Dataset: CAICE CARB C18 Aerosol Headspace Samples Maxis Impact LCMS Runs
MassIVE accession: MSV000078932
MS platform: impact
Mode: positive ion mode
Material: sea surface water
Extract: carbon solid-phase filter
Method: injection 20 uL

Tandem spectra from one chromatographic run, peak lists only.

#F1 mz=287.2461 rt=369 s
strong (>30%): 109.067 119.061 131.060 132.071 133.076 139.079 145.074 146.083 159.090 169.078 169.096 173.108 174.113 187.127 215.156 232.739 257.194 285.029 285.234
medium (5-30%): 123.114 134.073 147.046 180.152 185.018 226.140 229.041 247.097 247.729 248.109 261.103 283.195 285.103 285.193

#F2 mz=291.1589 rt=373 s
strong (>30%): 248.107 291.161
medium (5-30%): 115.103 119.084 125.081 128.954 132.069 133.104 145.068 149.910 150.908 151.150 159.026 168.918 175.072 208.095 211.936 215.101 216.090 220.081 221.115 222.101 231.174 234.098 235.103 236.104 249.113 258.098 261.110 273.078 273.117 274.130 277.131 289.117 289.298
weak (<5%): 247.093

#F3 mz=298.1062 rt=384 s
strong (>30%): 198.996 298.106
medium (5-30%): 86.061 98.970 123.088 128.963 131.088 155.091 161.072 175.952 182.977 195.075 198.042 200.986 208.991 210.982 222.913 223.181 226.107 230.871 235.933 251.076 252.114 256.955 261.106 270.089 271.093 274.074 279.221 281.078 282.069 282.276 283.185 291.172
weak (<5%): 118.836 285.183

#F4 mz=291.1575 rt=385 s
strong (>30%): 123.979 151.076 157.111 159.019 164.920 165.135 167.917 178.919 198.227 207.954 209.935 210.927 218.068 234.091 235.107 246.098 247.104 248.108 249.104 251.149 252.196 261.122 263.125 274.137 274.160 278.099
medium (5-30%): 95.084 177.914 179.915 194.110 250.198

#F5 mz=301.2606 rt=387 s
strong (>30%): 301.265
medium (5-30%): 91.053 105.065 109.103 117.134 125.106 132.067 133.071 137.098 145.085 159.102 174.999 185.113 198.990 200.003 200.986 201.996 208.992 210.984 212.241 215.159 222.104 226.152 229.171 232.085 232.943 234.901 259.003 259.108 267.114 272.103 280.998 282.283 284.227 287.094 291.963

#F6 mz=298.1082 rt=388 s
strong (>30%): 132.070 198.994 208.989 298.106
medium (5-30%): 45.979 69.894 95.943 99.982 103.051 128.059 129.040 129.067 145.078 150.959 154.908 157.081 167.106 167.976 169.065 171.893 187.153 194.074 199.994 210.992 219.165 227.938 229.119 231.936 234.898 237.147 253.246 265.184 271.095 271.205 273.702 281.074

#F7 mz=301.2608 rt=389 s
strong (>30%): 91.054 132.067 175.120 198.996 200.990 212.237
medium (5-30%): 95.082 98.976 113.022 119.058 121.145 128.952 131.060 139.112 145.075 146.083 147.085 161.097 178.132 178.204 183.100 187.123 188.096 199.993 208.124 208.986 209.993 210.988 220.982 227.152 259.095 262.219 282.240 299.114

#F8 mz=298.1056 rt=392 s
strong (>30%): 135.114 146.114 195.023 195.075 198.993 200.987 201.135 208.997 210.981 214.925 222.904 271.111 283.192 289.088
medium (5-30%): 98.972 131.060 140.087 164.091 181.975 187.107 195.979 216.064 219.235 247.100 251.196 272.089 281.092 283.072

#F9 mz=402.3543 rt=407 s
strong (>30%): 201.139 255.151 283.264 288.184 323.163
medium (5-30%): 104.996 132.070 145.073 147.116 153.070 157.141 159.063 164.945 184.899 187.088 189.941 202.145 208.049 227.158 237.143 254.034 256.159 286.935 287.179 313.028 336.110 338.264 347.128 355.214 361.194 369.300 380.032 381.039 383.306 389.117 402.349

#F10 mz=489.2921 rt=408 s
strong (>30%): 255.151 287.176
medium (5-30%): 132.069 134.080 159.054 169.073 173.065 184.983 187.131 209.106 235.096 249.026 255.195 256.149 256.181 271.005 274.285 274.973 283.098 287.222 288.184 294.827 316.659 322.889 323.157 325.172 328.101 338.971 349.236 349.886 359.198 409.190 411.784 430.840 467.043 487.284

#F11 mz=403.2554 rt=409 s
strong (>30%): 132.067 201.141 255.150 287.181
medium (5-30%): 119.062 121.948 131.059 133.075 145.075 159.052 159.096 167.831 187.004 199.064 219.159 227.116 239.074 240.971 243.965 248.960 256.154 266.938 283.262 284.268 285.949 313.954 315.111 321.105 326.098 369.283 370.287 379.051 383.306 384.309 390.022 401.310

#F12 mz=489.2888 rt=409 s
strong (>30%): 255.152 287.177
medium (5-30%): 129.993 149.022 157.074 159.054 159.094 163.054 172.101 191.113 217.091 222.973 227.158 237.140 257.166 269.008 269.903 273.160 288.186 288.913 289.176 324.164 331.225 342.156 349.188 353.848 364.156 373.126 395.114 417.079 439.268 451.006 454.315 465.050 486.255 487.283

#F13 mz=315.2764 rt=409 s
strong (>30%): 315.280
medium (5-30%): 98.980 132.071 145.082 170.903 173.138 181.114 185.888 195.006 199.118 230.929 246.916 263.202 267.169 271.214 272.096 275.142 288.156 288.960 297.133 299.210 300.215 300.250 313.123

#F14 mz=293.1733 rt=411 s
strong (>30%): 291.162
medium (5-30%): 83.871 125.062 131.083 147.123 153.060 153.087 158.115 160.139 165.022 167.914 168.920 175.080 176.076 181.050 181.122 181.899 191.105 200.878 206.072 209.123 227.950 234.088 235.089 237.116 246.103 246.157 247.096 247.138 248.110 249.118 256.978 274.131 275.165 290.046 291.104

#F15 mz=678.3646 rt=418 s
strong (>30%): 121.071 129.988 161.024 173.120 176.039 186.998 277.220 313.281 420.828 477.829 495.267 495.888 514.277 515.321 516.312 551.339 600.959 607.380 607.388 628.422
medium (5-30%): 269.001 279.972 301.188 305.114 318.211 347.102 348.879 353.022 436.027 440.210 447.984 465.805 496.279 592.957 663.466 676.460

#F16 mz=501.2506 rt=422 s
strong (>30%): 501.258
medium (5-30%): 104.993 111.125 133.078 135.128 144.078 153.035 160.081 173.109 186.995 194.171 223.067 224.075 255.161 261.891 274.984 290.117 302.902 305.976 313.159 317.192 321.080 334.984 338.976 344.241 350.870 351.141 357.884 368.178 391.203 395.731 441.254 450.225 469.843 482.103 485.331

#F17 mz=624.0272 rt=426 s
strong (>30%): 622.030
medium (5-30%): 477.994 540.005 558.021
weak (<5%): 331.953 349.969 415.978 475.997 476.991 541.010 624.031

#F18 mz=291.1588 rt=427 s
strong (>30%): 119.064 133.110 134.096 136.114 144.009 145.073 154.056 157.081 160.966 167.126 203.162 207.975 221.130 222.083 227.944 230.914 234.090 235.106 246.101 248.107 249.125 250.125 273.163 274.143 275.130 289.207
medium (5-30%): 211.150 211.951 236.104 246.728 247.097 249.246 268.226 273.130 277.144 289.143

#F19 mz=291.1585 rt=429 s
strong (>30%): 291.163
medium (5-30%): 45.920 109.097 131.085 145.077 158.092 166.143 181.123 188.098 195.109 196.097 209.100 234.088 235.102 246.110 247.096 247.191 248.105 248.895 249.110 250.126 256.968 261.158 262.148 263.131 264.132 271.176 271.208 274.130 274.974 277.052 289.170 289.200
weak (<5%): 185.934

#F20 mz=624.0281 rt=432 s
strong (>30%): 622.028
medium (5-30%): 477.988 540.009
weak (<5%): 290.934 331.952 351.963 353.957 393.969 415.975 455.983 475.991 558.012

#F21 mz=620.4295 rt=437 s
strong (>30%): 455.991 477.988 540.007 558.018
medium (5-30%): 103.007 133.084 165.092 177.112 186.966 191.110 209.116 211.131 221.140 222.928 233.194 267.944 277.216 289.946 299.919 315.182 331.954 333.953 351.961 391.981 392.994 393.970 413.976 415.976 457.975 475.993 478.977 496.001 541.011 559.010 602.017 603.408

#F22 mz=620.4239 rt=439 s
strong (>30%): 393.975 477.992 540.005 558.017
medium (5-30%): 149.098 177.017 181.953 229.929 246.931 262.994 267.936 270.923 290.927 292.972 311.952 329.963 330.010 331.956 332.002 349.969 351.000 351.952 354.953 387.033 413.979 415.974 422.020 455.985 457.004 475.997 521.795 538.003 540.063 559.010 559.097 596.323

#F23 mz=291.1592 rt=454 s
strong (>30%): 104.994 131.090 141.065 146.921 165.915 173.068 178.927 179.017 181.045 195.092 219.945 221.076 222.109 248.105
medium (5-30%): 125.057 144.100 146.102 163.059 163.148 235.093 246.104 247.100 249.108 274.173 276.340 289.098

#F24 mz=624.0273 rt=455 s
strong (>30%): 622.029
medium (5-30%): 477.986 540.001
weak (<5%): 292.922 334.925 393.972 413.981 415.965 455.989 475.991 558.021 624.030

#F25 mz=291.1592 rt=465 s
strong (>30%): 291.159
medium (5-30%): 141.979 149.093 152.193 160.134 170.067 214.171 221.082 235.115 237.046 246.103 247.091 248.102 249.110 250.132 251.272 255.158 262.149 263.151 274.127 275.142 289.133 289.190
weak (<5%): 252.193

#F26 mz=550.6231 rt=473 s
strong (>30%): 550.626
medium (5-30%): 102.087 172.971 184.077 222.973 223.059 224.943 224.972 226.126 228.984 240.969 245.905 250.123 262.978 288.906 289.207 302.861 302.968 304.973 305.970 309.332 318.921 322.936 323.852 324.933 341.263 347.185 350.237 365.212 402.226 448.161 451.176 492.910 519.432 529.354 548.059

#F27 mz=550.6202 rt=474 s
strong (>30%): 104.921 104.994 184.895 189.963 203.114 211.034 219.200 222.133 222.970 223.978 246.982 269.100 279.234 284.006 298.351 304.968 319.003 319.081 329.010 334.094 342.859 342.885 357.441 384.768 384.846 395.284 415.838 455.902 530.860 548.063 548.459 549.051
medium (5-30%): 164.936 220.208 353.149 425.849

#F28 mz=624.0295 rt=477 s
strong (>30%): 622.029
medium (5-30%): 477.985 540.006
weak (<5%): 186.993 269.009 289.940 331.959 349.960 393.967 413.975 455.987 475.991 558.014

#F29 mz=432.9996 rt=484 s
strong (>30%): 104.994 186.998
medium (5-30%): 107.967 129.986 130.002 131.006 146.925 155.062 173.078 184.890 202.109 212.075 241.914 253.065 262.909 264.190 268.997 270.998 283.178 287.174 294.049 300.963 301.909 305.861 313.218 339.022 349.292 350.303 386.278 389.266 414.144 414.282 414.387 430.330 431.257 431.319

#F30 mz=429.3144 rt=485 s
strong (>30%): 429.318
medium (5-30%): 96.058 104.992 110.100 125.101 136.918 142.040 162.108 184.888 186.997 218.929 235.902 262.984 268.994 275.013 284.985 299.096 302.884 305.103 312.296 323.141 327.027 328.876 341.124 341.160 343.142 344.966 344.992 347.187 347.250 369.373 388.000 388.043 388.102 397.366 411.328

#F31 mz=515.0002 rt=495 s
strong (>30%): 186.994
medium (5-30%): 104.991 105.991 118.992 129.979 132.991 184.892 185.888 189.016 189.057 202.972 203.065 228.927 229.993 232.075 235.194 239.095 260.888 261.051 262.976 266.967 269.000 271.909 288.288 304.937 323.232 330.216 331.116 373.873 379.144 395.240 398.286 407.181 437.241 471.491 481.361

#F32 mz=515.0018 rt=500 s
strong (>30%): 104.994 186.996 269.001
medium (5-30%): 81.039 128.958 131.085 158.971 161.130 173.107 184.899 188.964 202.975 212.165 216.155 221.091 240.142 266.896 266.980 269.057 270.001 271.988 282.293 282.945 290.965 304.968 357.147 367.191 368.949 369.148 369.213 419.275 468.384 478.373 495.436 512.318 513.268

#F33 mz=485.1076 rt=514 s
strong (>30%): 485.112
medium (5-30%): 104.993 120.992 149.044 151.967 184.889 185.904 207.033 208.044 223.067 225.046 225.090 226.058 228.046 228.984 240.919 242.282 247.989 262.870 275.254 278.009 283.053 284.055 285.049 287.009 291.939 301.064 344.920 358.070 359.067 424.225 447.044 448.274 465.048 475.054 483.335

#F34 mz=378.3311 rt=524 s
strong (>30%): 86.984 133.088 133.878 136.128 140.153 145.958 186.996 228.987 233.769 234.107 234.911 235.136 235.890 249.209 253.037 269.276 297.953 300.147 304.222 310.228 318.087 333.338 338.053 376.308

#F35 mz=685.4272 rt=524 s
strong (>30%): 601.263 602.266 685.433
medium (5-30%): 142.088 185.891 186.996 188.972 228.987 232.949 269.009 271.993 304.975 329.075 336.267 345.022 346.037 357.146 361.029 363.186 402.900 439.145 476.883 477.991 496.278 497.262 515.316 518.915 543.979 581.744 601.179 603.267 605.365 609.404 623.245 641.272 665.478

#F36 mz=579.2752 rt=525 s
strong (>30%): 353.267
medium (5-30%): 110.102 115.039 123.117 127.042 146.972 184.893 187.000 211.026 212.985 230.994 234.177 245.260 249.005 250.993 254.250 257.247 264.944 266.890 283.259 313.273 314.271 335.298 341.064 354.268 378.336 390.268 395.273 418.844 451.083 459.390 541.362 562.280 577.304 579.282
weak (<5%): 355.264

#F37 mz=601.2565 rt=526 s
strong (>30%): 601.263
medium (5-30%): 270.985
weak (<5%): 49.026 128.961 129.979 133.090 177.110 185.151 186.994 198.962 214.967 228.999 251.957 266.890 269.002 271.980 272.986 277.847 288.989 307.010 345.032 345.246 357.142 371.165 379.199 409.179 416.954 424.795 435.275 446.336 447.349 475.486 479.070 526.084 544.374 599.485

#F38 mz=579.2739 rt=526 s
strong (>30%): 353.268
medium (5-30%): 115.037 133.026 139.145 146.972 149.016 223.243 228.992 230.996 231.993 240.240 241.237 249.009 250.016 254.987 268.997 299.307 313.282 315.294 330.010 333.317 339.037 341.058 353.004 354.272 357.138 383.272 395.262 424.272 427.303 461.282 482.311 541.320 561.274 565.357
weak (<5%): 139.089

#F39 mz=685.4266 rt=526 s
strong (>30%): 601.264 602.265 685.437
medium (5-30%): 232.941 299.304 345.024 496.255 498.274 552.337 553.327 603.262 611.226 623.250
weak (<5%): 117.020 148.929 184.889 292.967 308.905 309.042 367.145 372.169 404.026 416.885 416.938 435.738 441.234 456.909 495.260 511.167 585.346 601.376 602.101 608.389 608.480 610.392 610.429

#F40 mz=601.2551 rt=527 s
strong (>30%): 601.264
medium (5-30%): 270.988
weak (<5%): 104.992 135.008 160.014 188.001 189.019 189.958 194.976 198.963 206.984 210.963 228.980 230.929 239.009 249.171 255.235 269.011 272.992 289.942 291.019 292.968 301.233 308.890 325.991 334.901 372.165 378.328 416.207 473.160 497.325 540.229 541.668 553.463 581.279 598.379
